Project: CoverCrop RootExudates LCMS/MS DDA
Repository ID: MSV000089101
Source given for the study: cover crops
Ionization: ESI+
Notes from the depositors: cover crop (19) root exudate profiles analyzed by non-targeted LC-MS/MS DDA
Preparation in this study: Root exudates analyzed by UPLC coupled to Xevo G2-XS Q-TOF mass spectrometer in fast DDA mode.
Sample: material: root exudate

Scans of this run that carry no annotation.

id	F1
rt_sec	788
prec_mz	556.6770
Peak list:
91.062 / 295
133.088 / 226
134.090 / 130
185.149 / 206
199.137 / 137
247.094 / 137
283.193 / 165
323.158 / 281
341.271 / 199
349.271 / 144
434.189 / 151
459.048 / 199
504.312 / 192
556.684 / 999
END

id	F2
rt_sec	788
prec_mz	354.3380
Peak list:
103.074 / 101
172.172 / 111
181.088 / 130
186.084 / 96
207.165 / 101
220.112 / 164
236.207 / 106
237.114 / 101
254.866 / 116
259.166 / 125
284.300 / 999
285.298 / 116
299.235 / 101
347.842 / 130
END

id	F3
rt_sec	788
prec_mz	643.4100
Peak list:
264.939 / 557
272.801 / 441
315.675 / 418
387.247 / 999
423.276 / 464
432.260 / 557
439.258 / 581
454.269 / 488
505.324 / 557
541.845 / 441
596.095 / 418
626.307 / 418
643.412 / 418
END

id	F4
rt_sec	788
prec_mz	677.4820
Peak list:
57.037 / 357
97.067 / 999
108.086 / 464
115.071 / 357
117.091 / 410
117.098 / 536
157.104 / 357
167.923 / 767
234.078 / 446
391.320 / 874
473.347 / 375
517.290 / 518
528.269 / 393
618.394 / 410
END

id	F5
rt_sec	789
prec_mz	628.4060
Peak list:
104.106 / 540
117.093 / 729
137.106 / 567
302.296 / 540
323.178 / 567
327.193 / 594
371.213 / 864
389.245 / 540
400.251 / 756
454.368 / 702
552.032 / 567
586.363 / 756
610.549 / 999
612.321 / 621
END

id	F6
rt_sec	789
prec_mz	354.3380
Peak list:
73.056 / 194
108.046 / 133
109.099 / 127
121.105 / 182
137.067 / 145
150.043 / 121
163.145 / 121
165.086 / 133
191.103 / 115
209.127 / 151
221.096 / 303
283.064 / 139
284.295 / 999
323.141 / 115
END

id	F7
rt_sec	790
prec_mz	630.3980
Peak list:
205.046 / 500
314.170 / 409
339.144 / 477
375.209 / 999
377.182 / 681
467.973 / 454
477.289 / 409
526.752 / 454
574.192 / 613
590.435 / 726
END

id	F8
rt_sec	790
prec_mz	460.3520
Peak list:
113.103 / 368
122.070 / 999
149.055 / 368
178.022 / 824
215.089 / 456
218.165 / 316
254.137 / 351
265.123 / 859
275.096 / 456
293.096 / 368
308.129 / 351
378.191 / 684
387.220 / 368
400.993 / 351
END

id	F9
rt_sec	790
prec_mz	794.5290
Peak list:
288.081 / 52
597.694 / 50
712.989 / 45
736.738 / 48
753.628 / 48
757.025 / 43
794.537 / 999
END

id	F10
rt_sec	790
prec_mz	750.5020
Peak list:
117.098 / 216
268.153 / 66
363.237 / 90
427.267 / 85
441.311 / 123
491.040 / 63
597.327 / 110
687.400 / 71
691.426 / 79
691.932 / 99
714.525 / 120
729.438 / 85
737.979 / 66
750.510 / 999
END

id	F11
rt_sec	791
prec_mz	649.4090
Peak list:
101.063 / 274
117.964 / 691
165.089 / 259
235.137 / 432
276.202 / 302
279.093 / 331
280.835 / 274
367.244 / 274
389.246 / 374
432.749 / 259
553.238 / 302
569.494 / 346
649.410 / 999
END

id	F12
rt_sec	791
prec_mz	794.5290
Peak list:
157.122 / 33
495.413 / 55
537.100 / 30
547.263 / 30
661.422 / 43
794.540 / 999
END

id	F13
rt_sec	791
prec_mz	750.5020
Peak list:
195.141 / 86
365.116 / 86
404.909 / 86
436.129 / 68
453.112 / 83
516.232 / 126
517.313 / 65
576.442 / 86
666.703 / 77
668.933 / 65
686.611 / 62
687.003 / 117
693.290 / 71
750.497 / 999
END

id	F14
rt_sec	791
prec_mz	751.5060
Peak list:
99.087 / 74
143.110 / 50
196.074 / 30
374.359 / 32
423.284 / 45
440.748 / 36
474.383 / 33
581.374 / 62
610.738 / 54
678.457 / 35
690.236 / 36
713.470 / 74
733.795 / 54
751.505 / 999
END

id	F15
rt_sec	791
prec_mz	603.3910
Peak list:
64.981 / 558
98.984 / 534
105.075 / 511
203.037 / 581
321.247 / 511
375.220 / 488
396.963 / 534
484.338 / 558
505.325 / 511
505.360 / 999
520.232 / 534
545.396 / 488
557.202 / 465
598.407 / 837
END

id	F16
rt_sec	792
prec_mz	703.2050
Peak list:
223.063 / 526
281.053 / 539
341.032 / 456
342.026 / 429
343.027 / 314
355.070 / 999
355.083 / 379
356.075 / 995
357.072 / 498
371.105 / 923
372.096 / 510
372.112 / 475
430.092 / 916
431.084 / 391
END

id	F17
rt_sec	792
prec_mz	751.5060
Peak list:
184.139 / 47
219.117 / 37
390.759 / 37
401.252 / 37
451.438 / 37
527.690 / 41
611.422 / 53
624.468 / 47
706.514 / 45
710.122 / 53
716.742 / 39
734.733 / 45
734.756 / 129
751.506 / 999
END

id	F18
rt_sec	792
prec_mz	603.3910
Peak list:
93.055 / 376
98.988 / 565
133.090 / 999
249.174 / 347
257.229 / 405
291.108 / 333
291.121 / 619
292.947 / 420
365.225 / 840
394.219 / 391
564.670 / 275
576.872 / 362
586.139 / 810
587.332 / 362
END

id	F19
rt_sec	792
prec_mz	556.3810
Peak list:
89.059 / 446
133.089 / 999
160.997 / 489
193.076 / 489
258.147 / 383
279.100 / 702
279.235 / 574
283.168 / 531
295.167 / 446
369.222 / 425
409.274 / 425
505.356 / 765
525.862 / 744
545.781 / 446
END

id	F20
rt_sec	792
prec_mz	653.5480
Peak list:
218.103 / 491
232.048 / 368
343.015 / 333
343.028 / 999
355.072 / 491
361.269 / 368
384.984 / 368
390.159 / 508
431.078 / 543
461.966 / 754
561.365 / 385
598.891 / 385
622.435 / 333
648.609 / 455
END

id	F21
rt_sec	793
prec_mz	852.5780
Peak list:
252.170 / 63
445.116 / 276
453.286 / 46
581.466 / 51
607.193 / 61
654.977 / 46
706.526 / 44
725.493 / 104
732.718 / 63
771.960 / 85
794.602 / 46
816.365 / 63
819.571 / 68
852.579 / 999
END

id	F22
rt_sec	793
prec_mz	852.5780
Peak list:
171.018 / 28
573.870 / 33
587.341 / 53
623.195 / 30
639.388 / 38
646.473 / 31
709.185 / 52
710.174 / 31
725.855 / 31
806.799 / 33
838.800 / 28
846.680 / 28
852.584 / 999
END

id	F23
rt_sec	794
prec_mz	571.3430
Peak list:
175.139 / 140
247.058 / 999
248.064 / 90
325.303 / 212
325.322 / 407
327.203 / 95
340.240 / 99
373.231 / 113
392.667 / 140
412.117 / 231
422.432 / 95
508.431 / 95
514.196 / 90
514.324 / 222
END

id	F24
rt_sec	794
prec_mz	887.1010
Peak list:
115.076 / 254
175.135 / 172
301.108 / 278
360.238 / 246
360.255 / 262
390.257 / 246
394.381 / 336
448.797 / 172
463.996 / 172
588.673 / 221
603.421 / 352
841.346 / 188
845.583 / 237
887.106 / 999
END

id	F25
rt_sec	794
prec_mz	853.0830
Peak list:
173.120 / 37
193.157 / 31
323.294 / 28
430.092 / 53
549.837 / 50
583.874 / 81
664.164 / 51
710.145 / 43
769.960 / 31
838.478 / 33
853.076 / 999
END

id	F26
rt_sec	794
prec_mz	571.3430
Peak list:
115.074 / 66
190.951 / 75
221.140 / 66
247.064 / 999
248.055 / 72
251.941 / 63
270.190 / 94
297.024 / 63
325.307 / 330
325.326 / 132
326.303 / 57
388.290 / 63
467.407 / 100
488.955 / 75
END

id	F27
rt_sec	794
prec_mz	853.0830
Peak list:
175.144 / 30
283.008 / 28
351.239 / 28
352.241 / 37
371.102 / 49
434.346 / 51
580.544 / 32
637.039 / 32
644.196 / 38
666.164 / 32
673.417 / 47
715.472 / 33
794.950 / 29
853.082 / 999
END

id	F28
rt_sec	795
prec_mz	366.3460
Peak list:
284.296 / 999
285.301 / 134
END

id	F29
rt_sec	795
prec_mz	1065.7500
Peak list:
168.083 / 391
276.011 / 412
583.990 / 695
712.736 / 391
772.518 / 999
811.507 / 391
984.070 / 500
1024.865 / 825
1046.598 / 651
1063.594 / 500
END

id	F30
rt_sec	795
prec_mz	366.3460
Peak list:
284.296 / 999
285.299 / 157
END

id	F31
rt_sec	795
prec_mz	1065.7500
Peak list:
506.933 / 458
663.935 / 625
867.581 / 437
1027.003 / 999
END

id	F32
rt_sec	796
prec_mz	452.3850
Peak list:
82.074 / 61
100.076 / 54
100.113 / 121
111.046 / 279
128.066 / 117
128.073 / 353
129.079 / 53
168.150 / 54
182.156 / 362
188.164 / 42
210.149 / 999
210.160 / 479
211.155 / 104
337.158 / 44
END

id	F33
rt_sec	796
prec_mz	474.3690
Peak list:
160.018 / 465
177.044 / 627
217.200 / 465
223.097 / 558
247.209 / 581
250.138 / 558
251.046 / 418
271.241 / 999
379.099 / 418
389.188 / 558
414.200 / 465
450.282 / 418
END

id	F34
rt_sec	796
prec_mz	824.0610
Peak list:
101.063 / 41
193.049 / 25
274.026 / 27
327.725 / 34
331.206 / 34
408.317 / 30
441.311 / 25
539.374 / 41
669.358 / 34
697.439 / 27
824.058 / 999
END

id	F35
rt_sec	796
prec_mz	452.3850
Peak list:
100.078 / 99
110.060 / 55
111.045 / 283
128.072 / 406
128.079 / 137
182.154 / 236
183.159 / 41
210.150 / 999
211.148 / 54
211.156 / 45
END

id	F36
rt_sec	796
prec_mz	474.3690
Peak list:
99.078 / 413
109.105 / 543
162.904 / 391
165.135 / 456
231.059 / 413
277.268 / 391
281.194 / 456
308.929 / 999
348.136 / 478
376.254 / 478
439.071 / 391
END

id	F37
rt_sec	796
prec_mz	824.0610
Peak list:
262.187 / 50
265.176 / 60
289.200 / 43
325.206 / 50
371.236 / 53
543.202 / 43
592.588 / 46
661.456 / 43
673.592 / 110
709.523 / 55
782.475 / 50
805.649 / 67
817.066 / 48
824.060 / 999
END

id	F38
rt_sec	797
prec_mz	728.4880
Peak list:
117.090 / 963
133.096 / 999
147.121 / 400
210.153 / 509
478.977 / 400
483.703 / 400
507.281 / 436
539.299 / 490
542.162 / 599
576.420 / 745
672.292 / 635
688.518 / 472
710.772 / 418
726.846 / 400
END

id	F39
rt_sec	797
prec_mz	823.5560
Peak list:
356.069 / 36
407.301 / 50
471.305 / 29
485.870 / 35
646.352 / 33
655.173 / 56
678.313 / 25
778.557 / 31
780.522 / 28
805.539 / 26
823.556 / 999
END

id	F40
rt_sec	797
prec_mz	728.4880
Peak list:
267.011 / 10
391.261 / 6
404.112 / 6
457.352 / 6
470.311 / 6
492.898 / 7
545.334 / 8
565.052 / 7
571.971 / 10
573.734 / 8
613.604 / 7
671.625 / 6
688.876 / 6
728.498 / 999
END

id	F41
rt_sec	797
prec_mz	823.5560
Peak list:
255.171 / 22
337.216 / 29
405.189 / 27
456.375 / 33
589.470 / 36
611.438 / 27
650.391 / 25
740.959 / 27
761.380 / 36
814.599 / 22
823.559 / 999
END

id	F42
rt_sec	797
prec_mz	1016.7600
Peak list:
162.119 / 50
163.173 / 37
222.137 / 104
227.207 / 617
228.207 / 57
408.808 / 47
579.380 / 31
584.022 / 47
712.444 / 40
763.439 / 39
780.909 / 31
900.038 / 33
930.977 / 33
1016.750 / 999
END

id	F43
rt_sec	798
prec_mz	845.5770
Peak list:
117.091 / 80
417.229 / 37
426.313 / 47
534.809 / 58
536.489 / 47
608.456 / 37
624.036 / 49
705.086 / 56
705.274 / 89
708.469 / 72
787.548 / 115
801.515 / 41
829.965 / 49
845.574 / 999
END

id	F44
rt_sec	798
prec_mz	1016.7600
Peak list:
159.098 / 161
227.196 / 864
227.210 / 999
227.230 / 242
360.294 / 215
659.453 / 287
669.093 / 179
END

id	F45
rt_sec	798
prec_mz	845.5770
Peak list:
203.137 / 38
231.168 / 56
273.197 / 28
412.251 / 62
427.331 / 34
539.391 / 34
640.361 / 34
644.509 / 37
679.482 / 46
698.331 / 68
747.136 / 31
774.439 / 29
809.113 / 31
845.576 / 999
END

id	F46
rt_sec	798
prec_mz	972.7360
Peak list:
119.910 / 15
227.203 / 310
228.208 / 33
261.181 / 20
359.283 / 19
408.181 / 17
496.132 / 21
554.880 / 33
776.287 / 16
790.058 / 21
845.070 / 19
955.687 / 31
969.703 / 42
972.728 / 999
END

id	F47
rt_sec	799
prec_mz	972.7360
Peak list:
227.200 / 597
228.207 / 80
271.232 / 41
316.254 / 27
359.285 / 24
440.314 / 34
474.332 / 77
537.881 / 26
624.429 / 26
654.120 / 28
727.399 / 26
888.601 / 27
972.737 / 999
END

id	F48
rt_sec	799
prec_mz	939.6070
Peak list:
409.183 / 18
510.153 / 16
627.239 / 24
635.153 / 42
708.452 / 56
725.323 / 17
774.491 / 21
850.021 / 27
850.722 / 18
930.089 / 18
939.602 / 999
END

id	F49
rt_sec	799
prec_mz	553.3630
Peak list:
115.099 / 365
163.155 / 615
169.048 / 403
216.163 / 346
316.889 / 365
367.258 / 999
525.142 / 346
536.499 / 461
END

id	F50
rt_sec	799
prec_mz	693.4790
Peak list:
346.240 / 796
353.245 / 999
354.240 / 500
363.254 / 515
363.968 / 421
505.368 / 609
519.653 / 374
523.359 / 452
533.400 / 374
554.386 / 452
624.231 / 390
662.847 / 374
676.696 / 968
677.455 / 359
END

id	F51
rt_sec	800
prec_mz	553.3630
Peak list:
117.091 / 440
211.111 / 356
220.817 / 305
280.263 / 423
327.205 / 999
390.136 / 356
402.252 / 339
447.311 / 508
469.427 / 322
476.405 / 305
513.406 / 711
513.424 / 768
END

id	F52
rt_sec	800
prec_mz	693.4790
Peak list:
330.347 / 400
347.128 / 354
363.245 / 830
411.151 / 584
436.317 / 369
445.345 / 553
502.297 / 415
505.363 / 492
523.361 / 999
524.371 / 630
594.619 / 461
603.096 / 369
655.150 / 354
676.485 / 769
END

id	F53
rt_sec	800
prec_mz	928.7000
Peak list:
227.203 / 725
228.209 / 42
359.283 / 40
722.530 / 59
928.710 / 999
END

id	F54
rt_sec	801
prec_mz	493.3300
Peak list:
99.119 / 94
121.112 / 61
127.121 / 112
139.081 / 69
327.250 / 999
327.263 / 661
328.257 / 287
328.268 / 310
349.239 / 181
383.192 / 67
434.303 / 53
452.378 / 51
453.227 / 51
493.334 / 343
END

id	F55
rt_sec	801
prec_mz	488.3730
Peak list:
99.116 / 47
127.116 / 51
189.116 / 49
327.256 / 999
328.255 / 127
328.267 / 113
END

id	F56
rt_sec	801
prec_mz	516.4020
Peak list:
168.077 / 403
222.911 / 346
253.198 / 615
282.193 / 384
315.225 / 538
324.274 / 461
349.306 / 500
475.328 / 999
476.375 / 346
499.413 / 711
516.399 / 577
END

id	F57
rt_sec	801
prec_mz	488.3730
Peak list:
127.110 / 90
191.109 / 93
327.259 / 999
327.273 / 163
328.264 / 304
488.379 / 82
END

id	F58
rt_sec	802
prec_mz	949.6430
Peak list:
619.775 / 999
628.696 / 463
646.451 / 219
913.679 / 280
END

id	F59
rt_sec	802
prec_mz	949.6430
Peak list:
117.095 / 47
309.955 / 54
349.278 / 81
585.882 / 58
586.440 / 51
652.274 / 45
784.557 / 83
799.454 / 41
949.634 / 999
END

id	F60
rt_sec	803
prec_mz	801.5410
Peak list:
189.125 / 21
232.165 / 46
233.173 / 33
245.157 / 29
250.205 / 28
304.074 / 26
432.929 / 21
433.363 / 21
487.326 / 21
509.391 / 28
643.971 / 24
718.304 / 32
766.418 / 28
801.546 / 999
END
